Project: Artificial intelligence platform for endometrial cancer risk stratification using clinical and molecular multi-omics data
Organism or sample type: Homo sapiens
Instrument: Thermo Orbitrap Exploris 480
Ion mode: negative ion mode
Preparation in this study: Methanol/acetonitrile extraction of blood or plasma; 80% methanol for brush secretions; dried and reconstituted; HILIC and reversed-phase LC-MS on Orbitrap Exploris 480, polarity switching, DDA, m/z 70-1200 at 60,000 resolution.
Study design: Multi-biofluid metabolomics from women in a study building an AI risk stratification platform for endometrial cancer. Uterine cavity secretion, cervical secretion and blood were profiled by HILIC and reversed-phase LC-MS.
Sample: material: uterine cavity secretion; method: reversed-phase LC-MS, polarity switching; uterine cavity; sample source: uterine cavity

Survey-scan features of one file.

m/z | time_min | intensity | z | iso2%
146.966 | 7.85 | 1.3e7 | - | -
115.921 | 7.85 | 9.2e6 | - | -
116.928 | 7.85 | 7.5e6 | - | -
83.025 | 7.85 | 5.5e6 | - | -
171.139 | 7.87 | 3.3e8 | 1 | -
253.142 | 7.87 | 1.3e7 | 1 | -
225.128 | 7.87 | 7.4e6 | 1 | -
100.934 | 7.89 | 2.1e7 | - | -
146.966 | 7.89 | 1.3e7 | - | -
115.921 | 7.89 | 9.6e6 | - | -
116.928 | 7.89 | 7.2e6 | - | -
429.301 | 7.93 | 1.8e7 | 1 | -
271.228 | 7.93 | 1.7e7 | 1 | 2
431.317 | 7.94 | 8.1e6 | 1 | -
279.233 | 7.96 | 8.2e6 | 1 | 2
418.973 | 7.97 | 4.4e6 | 1 | -
221.155 | 7.99 | 4.8e6 | 1 | -
1125.735 | 8.02 | 6.4e6 | 1 | 23
83.025 | 8.02 | 5.6e6 | - | -
311.223 | 8.03 | 2.1e7 | 1 | 2
146.966 | 8.04 | 1.4e7 | - | -
1081.709 | 8.04 | 1.2e7 | 1 | 20
295.228 | 8.04 | 8.3e6 | 1 | 2
116.928 | 8.05 | 6.7e6 | - | -
1037.683 | 8.06 | 1.5e7 | 1 | 21
83.025 | 8.07 | 6.0e6 | - | -
498.930 | 8.08 | 3.1e7 | 1 | 4
250.145 | 8.08 | 2.6e7 | 1 | 2
626.346 | 8.08 | 7.0e6 | 1 | 8
552.309 | 8.08 | 5.4e6 | 1 | -
993.656 | 8.09 | 2.4e7 | 1 | 18
949.630 | 8.11 | 3.4e7 | 1 | 16
165.041 | 8.11 | 1.0e7 | 1 | 7
578.346 | 8.13 | 8.2e6 | - | -
197.155 | 8.14 | 1.6e7 | 1 | -
905.604 | 8.15 | 3.7e7 | 1 | 16
450.262 | 8.15 | 6.2e6 | 1 | -
524.278 | 8.16 | 6.7e7 | 1 | 6
602.346 | 8.16 | 2.5e7 | 1 | 8
528.309 | 8.16 | 2.3e7 | 1 | 6
83.025 | 8.16 | 5.7e6 | 1 | -
861.578 | 8.17 | 4.3e7 | 1 | 14
146.966 | 8.17 | 2.0e7 | - | -
297.243 | 8.17 | 1.0e7 | 1 | -
116.928 | 8.17 | 7.4e6 | - | -
817.552 | 8.20 | 4.4e7 | 1 | 13
185.155 | 8.20 | 1.2e7 | 1 | -
578.346 | 8.21 | 5.1e7 | 1 | 6
504.309 | 8.21 | 4.6e7 | 1 | 5
146.966 | 8.21 | 2.0e7 | - | -
378.241 | 8.21 | 8.6e6 | 1 | -
581.320 | 8.21 | 7.0e6 | 1 | -
279.233 | 8.21 | 6.2e6 | 1 | -
564.330 | 8.21 | 5.3e6 | 1 | 7
530.895 | 8.23 | 1.2e7 | 1 | 32
115.921 | 8.23 | 1.1e7 | - | -
500.278 | 8.24 | 1.6e8 | 1 | 5
773.526 | 8.24 | 4.6e7 | 1 | 11
303.233 | 8.24 | 7.9e6 | 1 | -
247.170 | 8.24 | 4.4e6 | 1 | -
205.160 | 8.25 | 2.5e8 | 1 | 1
255.233 | 8.25 | 2.6e7 | 1 | 2
528.273 | 8.25 | 1.6e7 | 1 | 5
303.025 | 8.25 | 8.2e6 | 1 | -
468.970 | 8.26 | 4.8e6 | 1 | -
729.500 | 8.27 | 4.2e7 | 1 | 10
146.966 | 8.27 | 2.5e7 | - | -
277.166 | 8.28 | 4.0e8 | 1 | 6
337.187 | 8.28 | 1.2e7 | 1 | 4
323.171 | 8.28 | 7.3e6 | 1 | 6
476.278 | 8.29 | 8.8e7 | 1 | 4
100.934 | 8.29 | 2.6e7 | - | -
233.103 | 8.29 | 1.3e7 | 1 | 6
685.474 | 8.30 | 3.4e7 | 1 | 9
526.294 | 8.31 | 2.1e7 | 1 | 6
295.228 | 8.31 | 6.7e6 | 1 | -
223.170 | 8.32 | 3.9e7 | 1 | 1
313.238 | 8.32 | 7.7e6 | 1 | -
83.025 | 8.34 | 5.8e6 | - | -
641.448 | 8.35 | 2.0e7 | 1 | 9
281.248 | 8.35 | 1.4e7 | 1 | 2
265.157 | 8.37 | 1.1e7 | 1 | -
604.362 | 8.37 | 7.7e6 | 1 | 6
530.325 | 8.37 | 6.8e6 | 1 | 5
597.422 | 8.38 | 9.1e6 | 1 | 8
554.346 | 8.40 | 3.6e7 | 1 | 6
480.309 | 8.40 | 2.9e7 | 1 | 5
557.321 | 8.40 | 5.9e6 | 1 | -
540.331 | 8.40 | 4.5e6 | 1 | 5
219.175 | 8.44 | 4.5e7 | 1 | 2
115.076 | 8.44 | 5.0e6 | - | -
301.166 | 8.45 | 5.8e7 | 1 | 6
502.294 | 8.45 | 1.6e7 | 1 | 5
361.187 | 8.45 | 4.8e6 | 1 | -
100.934 | 8.46 | 4.0e7 | - | -
115.921 | 8.46 | 1.9e7 | - | -
116.928 | 8.46 | 1.2e7 | - | -
134.895 | 8.46 | 8.2e6 | - | -
213.186 | 8.46 | 6.2e6 | 1 | -
526.294 | 8.46 | 5.9e6 | 1 | -
